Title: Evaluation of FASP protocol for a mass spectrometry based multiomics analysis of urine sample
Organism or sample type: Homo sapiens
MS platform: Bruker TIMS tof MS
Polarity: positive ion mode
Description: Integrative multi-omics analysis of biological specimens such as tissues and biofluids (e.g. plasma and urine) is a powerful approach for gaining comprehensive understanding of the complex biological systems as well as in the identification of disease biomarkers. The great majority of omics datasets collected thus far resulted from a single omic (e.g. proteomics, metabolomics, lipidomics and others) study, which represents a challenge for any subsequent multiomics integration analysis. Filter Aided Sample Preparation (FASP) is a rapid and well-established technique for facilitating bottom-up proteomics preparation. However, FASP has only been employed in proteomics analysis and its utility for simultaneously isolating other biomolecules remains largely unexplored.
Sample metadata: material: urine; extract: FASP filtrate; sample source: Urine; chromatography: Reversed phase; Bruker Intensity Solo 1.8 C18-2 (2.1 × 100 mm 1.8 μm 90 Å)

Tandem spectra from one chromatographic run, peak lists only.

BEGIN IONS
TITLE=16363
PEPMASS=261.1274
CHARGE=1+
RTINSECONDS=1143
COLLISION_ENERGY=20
55.9522 2
72.0446 2
182.1139 2
198.1964 2
205.1557 2
246.7346 2
261.1277 100
END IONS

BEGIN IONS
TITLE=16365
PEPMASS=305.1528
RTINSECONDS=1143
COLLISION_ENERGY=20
41.0368 39
44.0507 16
55.3823 5
58.0645 58
63.8399 5
87.9170 5
91.0527 19
101.9565 5
126.8965 5
153.5948 5
172.8802 5
200.8561 5
212.2334 42
305.1509 100
END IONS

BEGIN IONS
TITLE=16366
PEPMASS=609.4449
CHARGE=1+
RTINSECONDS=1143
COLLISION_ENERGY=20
73.0459 7
82.9320 3
183.0656 14
207.0309 11
270.2413 7
299.0573 16
309.2721 20
341.2100 49
342.2104 16
343.2055 13
355.0641 29
436.2637 7
607.5819 7
609.4472 100
END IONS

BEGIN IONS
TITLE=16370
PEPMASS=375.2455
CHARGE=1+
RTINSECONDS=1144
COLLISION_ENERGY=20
67.0528 3
249.1075 1
319.2561 1
349.2732 1
350.1822 2
375.2448 100
END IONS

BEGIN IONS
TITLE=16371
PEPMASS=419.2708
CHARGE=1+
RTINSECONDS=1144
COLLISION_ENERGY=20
45.0331 4
83.0121 3
91.9077 1
117.0561 4
118.0530 1
120.8617 1
178.9128 3
202.1993 1
233.8280 1
294.8075 1
318.0296 1
366.2598 1
388.0638 1
419.2711 100
END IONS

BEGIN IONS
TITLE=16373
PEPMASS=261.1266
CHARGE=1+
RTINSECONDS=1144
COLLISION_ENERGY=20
88.0732 16
205.8451 2
219.9510 6
245.1570 2
252.8477 2
261.1281 100
END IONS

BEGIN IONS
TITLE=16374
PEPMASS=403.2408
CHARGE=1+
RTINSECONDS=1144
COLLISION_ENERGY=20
157.1801 2
173.8570 2
199.7883 2
225.2630 4
263.1958 2
266.7367 2
271.8538 2
283.2591 8
403.2400 100
END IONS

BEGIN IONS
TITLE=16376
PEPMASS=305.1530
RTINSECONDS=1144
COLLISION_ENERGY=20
41.0380 40
58.0660 29
59.0480 26
69.1624 5
91.0519 31
99.8975 4
104.2547 4
116.0583 16
120.0851 25
134.0935 17
212.2346 26
214.9948 7
305.1510 100
END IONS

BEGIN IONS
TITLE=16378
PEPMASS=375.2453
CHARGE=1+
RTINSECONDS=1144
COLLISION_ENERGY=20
46.0644 5
137.0948 2
187.0054 2
375.2446 100
END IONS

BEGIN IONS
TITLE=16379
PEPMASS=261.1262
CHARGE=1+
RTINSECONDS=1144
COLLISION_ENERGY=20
48.0774 6
163.1512 6
198.1209 32
201.2528 6
245.0346 19
261.1275 100
END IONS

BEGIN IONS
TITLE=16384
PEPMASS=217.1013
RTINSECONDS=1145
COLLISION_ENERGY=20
47.3825 6
56.4707 6
72.2262 6
75.6615 6
134.1211 6
150.2665 6
168.6738 6
194.2379 6
194.3365 6
217.1027 100
END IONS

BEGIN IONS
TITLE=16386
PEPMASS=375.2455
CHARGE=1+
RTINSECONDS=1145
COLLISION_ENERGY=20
59.9895 1
195.1182 1
224.1085 1
224.1318 1
247.1292 2
294.1693 1
331.0000 1
332.0682 1
375.2462 100
END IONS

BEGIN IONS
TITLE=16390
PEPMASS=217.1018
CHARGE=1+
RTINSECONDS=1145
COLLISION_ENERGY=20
48.9159 19
74.0243 100
91.8595 19
144.1606 19
151.1889 19
152.0985 19
END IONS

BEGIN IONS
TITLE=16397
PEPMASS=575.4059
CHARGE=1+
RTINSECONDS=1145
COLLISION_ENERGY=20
86.0583 3
92.0042 3
99.0806 19
112.9537 3
136.0483 13
201.0700 3
231.9883 3
256.7288 3
262.2430 3
283.2600 11
287.1980 13
350.1051 14
393.2144 9
575.4057 100
END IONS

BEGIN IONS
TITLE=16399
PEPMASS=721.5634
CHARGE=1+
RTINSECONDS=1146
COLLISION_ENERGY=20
59.0581 9
60.0802 10
125.0016 12
225.1096 9
235.2383 10
351.2141 22
353.2231 46
354.2263 16
365.3251 8
383.3263 8
589.3347 8
663.4783 9
719.5466 58
721.5664 100
END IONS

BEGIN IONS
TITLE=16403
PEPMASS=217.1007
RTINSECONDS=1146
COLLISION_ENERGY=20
41.9450 100
70.0969 100
77.8911 100
96.1105 100
98.0338 100
173.9897 100
END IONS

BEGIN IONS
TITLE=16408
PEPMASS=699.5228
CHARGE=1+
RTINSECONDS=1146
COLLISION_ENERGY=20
165.1590 10
203.1769 15
215.1777 8
243.2120 10
313.1717 9
317.2071 10
331.1806 19
332.1857 17
333.1985 100
335.2158 23
369.3483 18
370.3486 13
697.6440 11
699.5225 63
END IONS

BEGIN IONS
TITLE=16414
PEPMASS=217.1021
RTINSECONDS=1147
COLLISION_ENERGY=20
53.8999 10
63.9329 10
72.9359 10
105.1295 10
148.0016 10
159.0634 64
177.8630 10
217.1011 100
END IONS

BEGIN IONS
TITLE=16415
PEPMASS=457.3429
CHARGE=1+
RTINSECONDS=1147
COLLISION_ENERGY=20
46.9529 2
60.0452 11
61.0407 2
180.9576 2
185.9989 2
215.2590 2
247.2107 11
271.1495 14
291.2343 4
292.8731 2
342.2191 2
344.8001 2
387.1686 6
457.3432 100
END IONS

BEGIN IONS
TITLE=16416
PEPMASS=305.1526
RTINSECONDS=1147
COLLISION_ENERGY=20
42.7889 14
46.0654 5
49.4493 5
55.0531 27
58.0645 100
59.0292 21
59.7022 22
60.1305 5
60.1988 5
76.0257 30
91.0539 23
212.2351 21
213.2370 17
305.1517 74
END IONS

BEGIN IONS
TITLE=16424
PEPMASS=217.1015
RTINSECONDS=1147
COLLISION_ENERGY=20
40.6552 20
55.0532 100
55.3893 20
61.2140 20
66.2841 20
78.3343 20
83.1841 20
85.6185 20
98.4107 20
102.6051 20
124.7386 20
126.1716 20
139.2031 20
148.1087 20
END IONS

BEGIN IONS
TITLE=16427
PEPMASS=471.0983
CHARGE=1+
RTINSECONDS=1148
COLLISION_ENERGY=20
41.0404 13
46.0651 4
57.0693 86
58.0752 6
59.9891 16
60.0048 4
81.0686 5
116.0510 33
172.1127 22
268.0255 6
286.0319 7
447.9095 5
469.4148 6
471.0992 100
END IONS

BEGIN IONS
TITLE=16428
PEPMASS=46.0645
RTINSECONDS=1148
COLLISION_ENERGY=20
44.6281 100
END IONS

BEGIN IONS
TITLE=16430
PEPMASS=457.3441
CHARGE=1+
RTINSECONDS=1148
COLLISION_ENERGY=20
72.9547 2
83.0107 11
133.0873 10
247.1996 8
278.0407 2
308.0688 2
323.1146 2
366.3560 2
410.4472 2
457.3424 100
END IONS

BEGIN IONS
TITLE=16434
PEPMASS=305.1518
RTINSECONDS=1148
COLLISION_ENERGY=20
40.9604 15
55.0529 19
57.0686 23
58.0654 36
91.0520 22
112.2033 3
117.4169 3
123.1149 3
132.1877 3
132.9406 3
213.2411 13
214.2413 16
247.1251 17
305.1516 100
END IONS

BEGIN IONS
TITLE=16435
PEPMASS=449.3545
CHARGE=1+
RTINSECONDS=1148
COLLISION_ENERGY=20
40.9612 26
58.9614 4
71.0848 19
91.0629 4
136.0229 23
180.9063 21
184.1728 4
194.0078 29
208.0383 4
228.2854 4
231.0771 4
260.0283 4
265.2113 28
449.3521 100
END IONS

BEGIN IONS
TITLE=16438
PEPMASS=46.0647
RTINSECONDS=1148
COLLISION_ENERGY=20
42.1437 100
44.5588 100
END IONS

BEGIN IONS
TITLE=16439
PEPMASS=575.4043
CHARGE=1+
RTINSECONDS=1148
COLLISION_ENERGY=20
46.0643 16
135.0018 13
136.0454 15
136.0572 9
207.0959 10
215.1779 5
236.2303 9
455.3316 7
464.3840 20
464.8689 5
465.3402 7
560.4595 4
573.4885 3
575.4052 100
END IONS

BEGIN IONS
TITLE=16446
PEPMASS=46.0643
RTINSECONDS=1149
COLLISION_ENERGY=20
45.5845 100
END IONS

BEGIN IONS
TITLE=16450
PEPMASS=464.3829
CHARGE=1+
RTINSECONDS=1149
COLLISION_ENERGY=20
46.0634 1
127.0368 1
156.0725 1
183.0988 1
199.0933 2
215.0872 1
377.1997 1
387.0745 1
412.3889 1
464.3823 100
END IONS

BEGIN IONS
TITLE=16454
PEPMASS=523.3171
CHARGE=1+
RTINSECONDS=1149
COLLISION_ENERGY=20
95.0827 19
153.1860 4
164.9196 5
176.8708 4
246.9629 8
265.2602 4
267.3296 11
283.1700 20
327.1991 27
332.9094 4
423.6701 16
483.0234 11
521.3653 10
523.3154 100
END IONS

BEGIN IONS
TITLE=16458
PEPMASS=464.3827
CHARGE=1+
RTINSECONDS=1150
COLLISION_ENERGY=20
46.0638 2
127.0349 1
154.1174 1
172.1118 1
186.1206 1
239.8721 1
265.1397 1
377.1852 1
464.3825 100
END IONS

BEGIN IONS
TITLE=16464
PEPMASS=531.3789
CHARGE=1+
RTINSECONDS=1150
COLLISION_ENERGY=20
46.0645 26
121.0635 14
127.8615 3
181.9612 3
315.6739 3
349.1800 9
366.3114 8
376.1958 15
415.7885 3
426.8409 3
447.2745 10
515.3469 11
529.3816 10
531.3781 100
END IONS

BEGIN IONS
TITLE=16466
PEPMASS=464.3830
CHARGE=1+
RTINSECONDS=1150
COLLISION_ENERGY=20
57.0690 1
110.0327 1
238.1252 1
239.1474 1
375.1903 1
378.1951 1
383.8646 1
464.3818 100
END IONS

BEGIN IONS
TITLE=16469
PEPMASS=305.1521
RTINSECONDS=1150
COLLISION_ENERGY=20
40.0173 25
58.0643 32
58.0727 21
90.8275 6
91.0551 33
111.2497 6
147.5469 6
149.3278 6
149.7448 6
156.6170 6
168.9188 6
175.0211 25
212.2354 80
305.1509 100
END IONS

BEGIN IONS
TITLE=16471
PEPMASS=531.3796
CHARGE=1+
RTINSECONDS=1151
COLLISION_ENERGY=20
44.9985 3
60.0428 16
128.9854 3
131.1669 3
180.0665 3
231.0771 10
267.9702 3
268.0886 3
271.0950 3
352.1026 13
424.3942 6
464.3802 13
529.3947 6
531.3801 100
END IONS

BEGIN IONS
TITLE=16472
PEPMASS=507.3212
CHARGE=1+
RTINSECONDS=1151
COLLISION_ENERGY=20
46.0653 20
62.0048 4
92.0524 4
96.9412 4
207.8116 4
218.2208 4
221.0392 4
240.2818 4
241.8020 4
327.2228 4
336.2330 15
405.3462 9
422.1784 15
507.3209 100
END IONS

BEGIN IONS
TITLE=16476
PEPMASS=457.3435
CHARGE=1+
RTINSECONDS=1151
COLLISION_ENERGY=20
46.0642 14
57.8885 2
72.0460 2
85.8979 2
136.1088 2
141.8750 2
148.1738 2
168.0271 16
170.9678 2
206.0801 10
281.1840 11
293.2153 9
442.0965 6
457.3434 100
END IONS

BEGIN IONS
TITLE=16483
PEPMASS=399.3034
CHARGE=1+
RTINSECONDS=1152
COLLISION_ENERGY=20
44.0118 7
46.0364 9
46.0650 100
338.3343 4
339.3460 6
399.3013 83
END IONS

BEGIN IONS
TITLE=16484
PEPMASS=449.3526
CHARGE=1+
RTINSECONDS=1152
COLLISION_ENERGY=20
51.0391 3
57.9543 3
61.9256 3
95.0318 3
101.1076 3
149.0208 10
163.0187 3
187.1062 9
239.1454 14
244.0768 21
247.7676 3
351.3067 14
361.1787 17
449.3547 100
END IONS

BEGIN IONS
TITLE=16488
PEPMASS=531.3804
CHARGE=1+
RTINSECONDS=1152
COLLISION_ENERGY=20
42.9825 1
59.0410 1
60.0442 8
214.2455 1
225.1877 7
280.7520 1
282.1891 1
283.2618 7
316.0594 1
338.7823 2
351.1921 5
362.2072 4
464.3822 7
531.3791 100
END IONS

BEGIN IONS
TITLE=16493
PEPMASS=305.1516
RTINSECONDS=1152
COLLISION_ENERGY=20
41.8179 4
43.0217 4
43.0558 18
45.6928 4
48.6919 4
58.0641 26
65.0361 21
91.0538 15
102.2204 12
151.0715 17
167.9986 15
212.2354 22
213.2356 8
305.1534 100
END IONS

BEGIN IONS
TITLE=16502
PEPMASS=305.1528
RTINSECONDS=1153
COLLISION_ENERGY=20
41.9399 5
41.9725 5
45.2942 5
57.2291 5
58.0639 50
64.6158 5
66.5672 5
77.3469 5
91.0511 29
123.9849 5
127.6963 5
172.1138 16
212.2316 61
305.1511 100
END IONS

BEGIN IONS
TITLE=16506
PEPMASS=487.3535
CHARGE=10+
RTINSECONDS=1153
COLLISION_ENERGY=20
46.0645 100
60.0428 11
102.0897 15
158.1332 23
176.1443 10
180.1717 8
266.2824 8
365.7901 9
424.3925 97
425.3936 16
442.4046 38
443.4024 39
487.3543 65
489.3642 10
END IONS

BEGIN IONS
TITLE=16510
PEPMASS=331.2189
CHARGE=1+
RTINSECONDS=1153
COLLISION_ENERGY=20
58.0655 52
65.0182 13
65.0372 54
134.8392 13
159.0968 79
160.8566 13
174.8802 13
179.1227 39
216.9549 13
224.0186 100
240.2645 52
273.0933 61
302.7895 13
331.2193 91
END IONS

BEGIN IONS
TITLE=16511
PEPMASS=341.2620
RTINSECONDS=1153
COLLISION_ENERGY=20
62.9808 10
71.0845 29
72.9587 7
90.0846 7
126.1469 7
156.9161 7
263.9435 7
278.7803 7
291.6908 7
291.7767 7
341.2646 100
END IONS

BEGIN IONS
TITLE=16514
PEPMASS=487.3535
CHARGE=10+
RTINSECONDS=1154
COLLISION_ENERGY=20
41.0380 10
46.0645 75
60.0428 6
75.0239 14
139.0916 7
176.1441 10
185.1142 6
424.3919 60
425.3959 15
426.3995 6
442.4032 61
444.4005 8
487.3544 100
489.3172 6
END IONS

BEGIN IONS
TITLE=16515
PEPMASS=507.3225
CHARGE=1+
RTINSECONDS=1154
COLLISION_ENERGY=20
65.0841 3
95.9503 3
124.1600 3
128.0891 3
155.0669 21
159.8436 3
194.1109 3
214.9823 3
279.1508 15
421.2129 11
474.4524 14
478.2885 19
505.4159 12
507.3222 100
END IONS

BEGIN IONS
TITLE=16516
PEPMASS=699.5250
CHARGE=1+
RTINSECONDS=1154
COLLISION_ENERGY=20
73.0444 8
147.1173 10
161.1283 8
313.2875 9
317.2059 17
329.1693 7
331.1845 46
332.1891 13
333.1984 100
334.1998 10
335.2182 32
369.3481 11
370.3529 16
699.5250 49
END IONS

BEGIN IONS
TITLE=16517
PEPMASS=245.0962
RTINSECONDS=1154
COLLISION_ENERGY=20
40.9632 50
42.0426 100
62.0456 14
75.9818 14
89.9623 14
106.0724 49
149.8275 14
218.7598 14
END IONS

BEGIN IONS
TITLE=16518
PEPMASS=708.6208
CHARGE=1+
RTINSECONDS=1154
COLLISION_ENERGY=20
46.0646 100
137.1304 9
203.1768 11
228.8156 12
247.2361 7
295.2220 16
339.1871 7
369.3468 48
493.3752 7
706.4647 12
706.4929 8
706.5653 13
706.9120 9
708.6121 14
END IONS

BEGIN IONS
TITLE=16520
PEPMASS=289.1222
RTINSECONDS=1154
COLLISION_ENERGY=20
91.9560 6
143.8588 6
152.9760 6
165.2134 6
209.0506 6
245.8614 6
289.1257 100
END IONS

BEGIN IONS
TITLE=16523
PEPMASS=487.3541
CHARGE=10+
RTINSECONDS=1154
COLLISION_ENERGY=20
46.0640 24
57.0697 15
133.9810 9
156.1390 6
158.1345 15
176.1403 8
424.3909 61
424.4217 7
425.3976 8
442.4013 51
442.4232 7
443.4097 6
487.3540 100
489.4172 9
END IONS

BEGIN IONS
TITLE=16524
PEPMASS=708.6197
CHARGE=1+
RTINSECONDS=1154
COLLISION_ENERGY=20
46.0643 100
123.1187 9
147.1157 6
161.1275 9
203.1752 7
248.8201 11
295.2228 12
297.2390 7
337.2193 8
341.2050 15
369.3465 39
370.3492 35
496.2661 8
708.6176 14
END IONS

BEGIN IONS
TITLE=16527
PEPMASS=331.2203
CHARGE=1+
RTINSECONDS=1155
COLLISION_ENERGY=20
91.0537 100
91.8595 18
108.9934 18
113.9851 18
114.8441 18
125.9210 18
222.9454 18
240.2646 69
243.9772 18
305.8548 18
313.2914 82
END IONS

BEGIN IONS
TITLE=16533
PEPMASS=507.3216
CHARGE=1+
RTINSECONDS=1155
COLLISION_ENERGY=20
52.9967 4
54.9690 4
59.0314 4
133.0312 4
141.9387 4
143.0641 15
155.0786 18
254.2437 20
325.2112 8
325.2653 13
372.2854 25
421.2135 23
447.3463 10
507.3213 100
END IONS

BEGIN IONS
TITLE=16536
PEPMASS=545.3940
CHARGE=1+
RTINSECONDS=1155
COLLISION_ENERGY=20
44.0233 8
46.0716 14
60.0432 18
61.0459 13
142.9892 2
146.8909 2
171.9288 2
293.2390 2
341.2754 6
362.3355 7
368.7667 2
450.2947 10
530.3741 4
545.3946 100
END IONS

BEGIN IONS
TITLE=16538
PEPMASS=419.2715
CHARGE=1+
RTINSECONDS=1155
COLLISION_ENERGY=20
45.0332 3
57.0678 3
60.0431 2
283.0114 2
309.1201 1
374.2984 1
419.2718 100
END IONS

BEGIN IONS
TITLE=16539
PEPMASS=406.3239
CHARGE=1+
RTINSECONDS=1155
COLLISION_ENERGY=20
55.9216 3
117.0766 3
156.9516 3
159.9012 3
165.0357 3
196.1143 7
217.2004 3
220.8289 3
252.8203 3
284.2604 7
360.3175 77
361.3222 37
361.6810 3
406.3222 100
END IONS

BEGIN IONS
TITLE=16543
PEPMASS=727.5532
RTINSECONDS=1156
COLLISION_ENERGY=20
46.0641 73
62.0590 18
162.1311 28
305.2332 23
359.2122 40
360.2169 35
369.3407 25
370.3535 31
657.4251 21
686.5251 19
686.5463 25
725.5300 54
725.5863 21
727.5554 100
END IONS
